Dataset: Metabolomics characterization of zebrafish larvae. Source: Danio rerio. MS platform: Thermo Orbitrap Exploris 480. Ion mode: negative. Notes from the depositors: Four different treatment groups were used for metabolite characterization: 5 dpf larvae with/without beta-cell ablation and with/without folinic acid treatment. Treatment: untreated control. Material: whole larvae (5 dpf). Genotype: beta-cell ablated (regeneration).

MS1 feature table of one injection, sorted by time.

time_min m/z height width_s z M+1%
1.87 212.979 3.0e5 4 - -
1.87 168.989 2.9e5 5 - -
1.87 295.137 2.5e5 4 - -
1.87 183.013 2.3e5 5 - -
1.87 441.253 2.3e5 4 - -
1.87 249.078 1.8e5 4 - -
1.87 209.085 1.7e5 6 - -
1.87 283.101 1.6e5 5 - -
1.87 425.109 1.5e5 4 - -
1.87 255.088 1.4e5 6 - -
1.87 328.921 1.4e5 6 - -
1.87 315.137 1.3e5 4 - -
1.87 425.258 1.3e5 6 - -
1.87 266.588 1.3e5 6 - -
1.87 160.038 9.1e4 16 - -
1.88 241.072 4.5e5 6 2 27
1.88 172.991 2.0e5 5 - -
1.88 305.024 1.8e5 5 - -
1.88 218.062 1.3e5 4 - -
1.88 353.179 1.2e5 6 - -
1.88 269.122 1.2e5 5 - -
1.89 281.143 3.0e5 6 - -
1.89 307.159 2.3e5 6 - -
1.89 183.005 1.1e5 4 - -
1.90 495.315 6.0e5 7 1 37
1.90 292.029 5.2e5 6 - -
1.90 355.195 3.9e5 6 - -
1.90 227.997 3.8e5 6 - -
1.90 307.040 2.0e5 5 - -
1.90 340.167 2.0e5 6 - -
1.90 841.529 1.9e5 6 1 75
1.90 269.085 1.7e5 4 - -
1.90 508.319 1.7e5 6 - -
1.90 357.138 1.5e5 6 - -
1.90 462.269 1.1e5 5 - -
1.90 371.154 9.6e4 5 - -
1.90 103.015 9.3e4 23 - -
1.91 255.070 1.6e5 6 - -
1.91 512.331 1.4e5 8 - -
1.91 266.024 1.4e5 5 - -
1.91 277.181 1.1e5 4 - -
1.91 203.002 1.1e5 7 - -
1.91 411.221 5.9e4 6 - -
1.93 390.269 5.3e5 6 1 21
1.93 236.096 4.7e5 5 - -
1.93 104.025 4.3e5 87 - -
1.93 410.239 3.1e5 6 1 28
1.93 102.010 2.8e5 5 - -
1.93 499.310 2.8e5 5 - -
1.93 158.901 2.8e5 6 - -
1.93 416.284 2.3e5 6 - -
1.93 321.220 1.6e5 3 - -
1.93 339.127 1.4e5 5 - -
1.93 396.185 1.4e5 4 - -
1.93 375.241 1.1e5 4 - -
1.93 252.573 9.2e4 6 - -
1.93 251.096 9.0e4 5 - -
1.93 325.111 8.9e4 7 - -
1.93 247.072 8.9e4 5 - -
1.93 161.894 8.8e4 6 - -
1.93 77.015 8.0e4 8 - -
1.93 394.206 7.1e4 6 - -
1.93 83.025 6.4e4 8 - -
1.93 343.122 6.3e4 7 - -
1.94 382.206 5.9e5 5 1 21
1.94 79.030 5.1e5 28 - -
1.94 178.880 4.7e5 9 - -
1.94 380.190 3.2e5 6 1 29
1.94 374.237 2.6e5 5 - -
1.94 384.222 2.1e5 5 - -
1.94 524.305 2.0e5 4 - -
1.94 180.879 2.0e5 8 - -
1.94 394.169 2.0e5 6 - -
1.94 155.907 1.3e5 4 - -
1.94 406.206 1.1e5 6 - -
1.94 249.153 1.0e5 6 - -
1.94 432.279 9.3e4 7 - -
1.94 118.016 5.8e4 6 - -
1.94 402.268 5.6e4 3 - -
1.95 352.136 6.3e5 6 1 20
1.95 511.274 3.7e5 6 1 37
1.95 213.964 3.4e5 4 - -
1.95 378.174 2.1e5 6 - -
1.95 323.187 2.0e5 6 - -
1.95 351.221 1.6e5 6 - -
1.95 428.963 1.4e5 4 - -
1.95 241.054 1.3e5 6 - -
1.95 514.292 1.0e5 8 - -
1.95 432.221 1.0e5 5 - -
1.95 199.881 9.3e4 4 - -
1.95 211.054 9.3e4 6 - -
1.95 370.206 7.6e4 4 - -
1.95 454.264 5.9e4 3 - -
1.95 339.011 5.8e4 4 - -
1.96 302.034 6.0e5 6 - -
1.96 269.131 4.7e5 5 - -
1.96 253.112 3.2e5 5 - -
1.96 434.294 3.0e5 6 1 25
1.96 352.158 2.8e5 6 1 32
1.96 390.232 2.1e5 11 - -
1.96 366.138 1.9e5 5 - -
1.96 392.154 1.7e5 4 - -
1.96 146.908 1.4e5 11 - -
1.96 141.017 1.0e5 10 - -
1.96 793.528 9.5e4 8 - -
1.96 372.222 9.5e4 6 - -
1.96 253.074 7.4e4 5 - -
1.96 338.143 6.1e4 4 - -
1.96 540.300 6.0e4 5 - -
1.96 420.115 5.6e4 6 - -
1.97 450.232 2.3e5 6 1 37
1.97 452.248 1.6e5 6 - -
1.97 384.185 7.4e4 6 - -
1.97 237.113 7.0e4 6 - -
1.97 341.270 6.7e4 6 - -
1.97 529.321 6.0e4 4 - -
1.98 279.160 3.8e5 7 1 18
1.98 490.297 1.2e5 6 - -
1.98 369.174 1.2e5 9 - -
1.98 406.100 7.2e4 5 - -
1.98 239.096 7.1e4 4 - -
2.00 454.227 5.5e5 6 1 30
2.00 424.216 5.3e5 6 1 22
2.00 326.143 4.6e5 6 1 19
2.00 349.061 4.3e5 6 1 13
2.00 769.529 3.4e5 8 1 36
2.00 340.122 3.2e5 6 1 17
2.00 458.222 2.9e5 5 1 18
2.00 428.247 2.5e5 6 - -
2.00 404.248 2.5e5 7 1 23
2.00 316.159 2.1e5 8 - -
2.00 350.175 2.1e5 7 2 31
2.00 227.038 1.5e5 6 - -
2.00 255.124 1.4e5 7 - -
2.00 342.138 1.3e5 4 - -
2.00 418.263 1.2e5 6 - -
2.00 426.232 1.1e5 8 - -
2.00 346.112 1.1e5 4 - -
2.00 420.279 1.1e5 7 - -
2.00 303.037 7.6e4 4 - -
2.00 444.314 7.2e4 9 - -
2.00 374.163 6.8e4 9 - -
2.00 285.244 6.1e4 6 - -
2.00 667.087 6.0e4 17 - -
2.01 302.143 5.4e5 6 1 25
2.01 257.176 2.8e5 6 1 28
2.01 406.263 2.5e5 6 1 24
2.01 795.545 1.7e5 8 1 47
2.01 398.201 1.7e5 6 - -
2.01 211.134 1.6e5 6 - -
2.01 247.810 1.1e5 8 - -
2.01 91.004 9.2e4 38 - -
2.01 268.040 7.7e4 5 - -
2.01 283.155 7.5e4 9 - -
2.02 314.107 3.5e5 6 1 19
2.02 249.032 3.1e5 6 - -
2.02 513.289 2.9e5 10 - -
2.02 378.102 1.3e5 6 - -
2.02 360.128 1.3e5 4 - -
2.02 422.201 8.5e4 10 - -
2.02 377.220 7.7e4 11 - -
2.02 339.145 7.7e4 7 - -
2.02 228.829 7.1e4 8 - -
2.02 410.164 6.8e4 8 - -
2.03 316.739 6.0e5 6 - -
2.03 255.087 5.6e5 8 1 19
2.03 355.159 5.6e5 6 - -
2.03 316.122 4.9e5 6 1 16
2.03 318.737 3.4e5 5 - -
2.03 392.248 3.3e5 6 1 22
2.03 227.830 2.6e5 8 - -
2.03 295.122 1.4e5 9 - -
2.03 276.583 1.1e5 6 - -
2.03 590.388 1.1e5 5 1 41
2.03 277.145 9.9e4 9 - -
2.03 297.137 9.8e4 4 - -
2.03 337.740 9.7e4 4 - -
2.03 443.643 9.0e4 5 - -
2.03 402.232 7.9e4 6 - -
2.03 406.227 7.0e4 5 - -
2.04 300.127 6.1e5 4 - -
2.04 357.174 5.4e5 6 1 15
2.04 213.023 5.2e5 5 1 12
2.04 376.566 5.0e5 6 - -
2.04 213.012 4.0e5 6 2 26
2.04 376.065 3.5e5 5 - -
2.04 288.128 3.4e5 7 1 24
2.04 374.201 2.6e5 8 - -
2.04 426.196 2.1e5 4 - -
2.04 224.836 1.3e5 6 - -
2.04 188.986 1.2e5 6 - -
2.04 247.028 1.1e5 6 - -
2.04 269.049 1.1e5 6 - -
2.04 500.105 9.8e4 5 - -
2.04 159.894 8.6e4 14 - -
2.04 249.808 8.1e4 6 - -
2.04 185.118 7.9e4 4 - -
2.04 137.986 7.1e4 11 - -
2.04 244.986 6.4e4 7 - -
2.04 237.871 5.4e4 8 - -
2.05 376.216 4.8e5 9 - -
2.05 325.166 3.4e5 6 1 21
2.05 230.013 2.1e5 6 - -
2.05 468.243 1.7e5 10 1 41
2.05 126.031 1.4e5 8 - -
2.05 312.091 1.4e5 8 - -
2.05 375.563 1.3e5 6 - -
2.05 412.180 6.8e4 10 - -
2.05 392.084 5.7e4 4 - -
2.07 349.939 1.4e5 6 - -
2.07 299.186 8.5e4 3 - -
2.07 146.035 7.0e4 13 - -
2.07 230.578 6.1e4 4 - -
2.07 188.952 5.6e4 10 - -
2.08 243.160 6.7e4 5 - -
2.09 346.169 5.4e5 10 - -
2.09 302.107 4.0e5 7 1 20
2.09 273.186 3.8e5 6 - -
2.09 370.169 3.2e5 6 1 20
2.09 448.138 1.8e5 6 - -
2.09 416.175 1.6e5 8 - -
2.09 314.939 1.5e5 6 - -
2.09 271.101 1.5e5 6 - -
2.09 498.007 9.3e4 5 - -
2.09 171.103 8.8e4 13 - -
2.09 181.992 7.9e4 6 - -
2.09 374.037 7.7e4 3 - -
2.09 798.563 7.1e4 6 - -
2.09 276.138 6.5e4 6 - -
2.09 106.986 5.5e4 10 - -
2.10 343.158 4.9e5 6 - -
2.10 272.096 3.3e5 6 - -
2.10 255.033 2.6e5 5 - -
2.10 305.125 1.2e5 3 - -
2.10 241.087 1.1e5 5 - -
2.10 229.181 1.0e5 10 - -
2.10 313.166 6.7e4 8 - -
2.11 137.024 5.1e5 6 - -
2.11 372.185 3.4e5 7 1 25
2.11 195.139 3.2e5 5 - -
2.11 343.086 2.7e5 6 - -
2.11 362.090 2.4e5 7 - -
2.11 326.122 1.8e5 6 - -
2.11 332.154 1.5e5 9 - -
2.11 361.588 1.3e5 5 - -
2.11 79.956 9.5e4 10 - -
2.11 115.076 9.2e4 9 - -
2.11 284.096 8.5e4 9 - -
2.11 172.958 8.2e4 11 - -
2.11 188.039 7.4e4 5 - -
2.12 474.217 6.2e5 6 1 23
2.12 364.216 5.7e5 6 1 20
2.12 233.155 4.6e5 5 1 16
2.12 341.160 4.1e5 5 1 21
2.12 362.201 2.4e5 12 - -
2.12 236.078 2.2e5 5 - -
2.12 367.216 2.1e5 6 1 27
2.12 224.541 2.1e5 6 2 27
2.12 360.185 2.1e5 4 - -
2.12 446.258 1.2e5 6 - -
2.12 395.220 1.2e5 3 - -
2.12 464.105 1.1e5 4 - -
2.12 430.190 1.1e5 5 - -
2.12 260.096 1.1e5 7 - -
2.12 283.243 1.1e5 4 - -
2.12 347.173 1.1e5 8 - -
2.12 298.112 9.7e4 10 - -
2.12 216.854 8.4e4 22 - -
2.12 288.055 8.2e4 10 - -
2.12 466.227 8.1e4 10 - -
2.12 244.970 8.0e4 4 - -
2.12 216.011 5.4e4 6 - -
2.14 527.268 3.1e5 5 1 25
2.14 449.150 2.9e5 6 1 25
2.14 442.227 2.5e5 8 1 40
2.14 159.066 2.5e5 7 - -
2.14 346.133 2.1e5 10 - -
2.14 256.029 1.9e5 5 - -
2.14 423.221 1.5e5 6 - -
2.14 251.093 1.4e5 6 - -
2.14 362.107 1.3e5 4 - -
2.14 363.209 1.2e5 4 - -
2.14 236.060 1.2e5 5 - -
2.14 247.170 1.2e5 10 - -
2.14 420.242 1.2e5 6 - -
2.14 518.243 1.0e5 5 - -
2.14 271.192 9.8e4 8 - -
2.14 797.559 9.3e4 10 - -
2.14 296.119 8.7e4 5 - -
2.14 470.222 7.9e4 10 - -
2.14 256.978 7.4e4 7 - -
2.14 289.181 6.9e4 5 - -
2.14 188.112 6.8e4 6 - -
2.14 81.809 6.5e4 4 - -
2.14 369.301 6.2e4 6 - -
2.15 303.233 6.2e5 6 1 22
2.15 275.165 5.5e5 6 1 18
2.15 223.134 1.9e5 4 - -
2.15 269.140 1.4e5 13 - -
2.15 315.233 1.3e5 7 - -
2.15 275.202 1.3e5 6 - -
2.15 239.108 1.3e5 5 - -
2.15 257.212 8.8e4 12 - -
2.15 194.906 7.3e4 17 - -
2.15 203.056 5.7e4 6 - -
2.15 129.056 5.6e4 15 - -
2.15 157.087 5.6e4 7 - -
2.16 277.217 3.2e5 6 1 20
2.16 308.154 2.4e5 6 1 31
2.16 271.155 1.8e5 6 - -
2.16 235.170 9.6e4 11 - -
2.16 325.275 6.5e4 8 - -
2.17 322.169 4.8e5 16 - -
2.17 591.390 3.6e5 6 1 38
2.17 283.228 3.2e5 6 - -
2.17 607.412 3.1e5 7 - -
2.17 207.103 3.0e5 6 - -
2.17 265.181 2.7e5 9 - -
2.17 293.211 2.2e5 8 - -
2.17 311.259 2.1e5 6 - -
2.17 296.096 2.1e5 6 - -
2.17 357.149 2.0e5 7 1 32
2.17 368.131 1.8e5 6 - -
2.17 348.149 1.7e5 8 - -
2.17 459.296 1.3e5 8 - -
2.17 525.253 1.3e5 6 - -
2.17 223.570 1.2e5 9 - -
2.17 545.315 1.2e5 8 - -
2.17 358.170 1.1e5 6 - -
2.17 300.012 1.0e5 5 - -
2.17 341.270 9.7e4 7 - -
2.17 255.985 9.3e4 9 - -
2.17 325.238 8.8e4 6 - -
2.17 201.113 8.6e4 6 - -
2.17 224.804 7.2e4 9 - -
2.17 290.107 7.1e4 6 - -
2.17 370.128 6.0e4 4 - -
2.18 213.186 2.7e5 6 - -
2.18 271.933 2.4e5 5 - -
2.18 193.160 1.8e5 6 - -
2.18 329.143 1.7e5 10 - -
2.18 294.081 1.7e5 5 - -
2.18 438.196 1.0e5 10 - -
2.18 225.186 9.0e4 8 - -
2.18 778.420 8.4e4 4 - -
2.18 778.515 7.0e4 6 - -
2.18 375.220 5.8e4 4 - -
2.19 199.170 6.3e5 6 1 23
2.19 270.207 4.3e5 6 - -
2.19 389.091 1.7e5 5 - -
2.19 79.958 1.5e5 5 - -
2.19 295.134 1.4e5 5 - -
2.19 163.113 8.6e4 8 - -
2.19 173.007 6.9e4 7 - -
2.19 286.112 6.9e4 4 - -
2.19 360.148 6.7e4 10 - -
2.19 197.155 6.2e4 10 - -
2.19 137.892 5.5e4 14 - -
2.21 299.259 6.1e5 6 1 18
2.21 227.997 6.0e5 5 - -
2.21 305.249 3.5e5 10 - -
2.21 220.147 3.4e5 5 - -
2.21 445.281 2.3e5 8 - -
2.21 267.233 2.1e5 11 - -
2.21 249.186 1.9e5 10 - -
2.21 587.359 1.8e5 3 - -
2.21 135.895 1.7e5 14 - -
2.21 246.081 1.6e5 12 - -
2.21 193.123 1.4e5 5 - -
2.21 355.264 1.3e5 11 - -
2.21 331.150 1.2e5 3 - -
2.21 180.034 1.2e5 6 - -
2.21 442.190 1.1e5 6 - -
2.21 322.239 1.1e5 9 - -
2.21 281.212 9.9e4 10 - -
2.21 215.129 9.2e4 9 - -
2.21 323.173 8.7e4 12 - -
2.21 393.101 8.1e4 3 - -
2.21 406.227 7.0e4 6 - -
2.21 194.046 6.9e4 8 - -
2.21 82.954 5.8e4 3 - -
2.21 281.240 5.7e4 4 - -
2.21 349.144 5.5e4 4 - -
2.22 313.181 5.0e5 4 - -
2.22 136.892 4.6e5 15 - -
2.22 577.374 4.2e5 6 1 40
2.22 793.502 1.7e5 8 - -
2.22 767.486 1.7e5 10 1 54
2.22 267.196 1.3e5 10 - -
2.22 246.008 1.1e5 5 - -
2.22 154.471 1.0e5 6 - -
2.22 153.975 9.8e4 3 - -
2.22 323.221 8.5e4 4 - -
2.22 519.203 6.0e4 3 - -
2.23 189.052 6.2e5 5 - -
2.23 375.052 5.8e5 6 1 13
2.23 241.217 5.3e5 10 1 18
2.23 260.060 3.8e5 5 - -
2.23 301.238 3.5e5 7 - -
2.23 185.155 2.1e5 8 - -
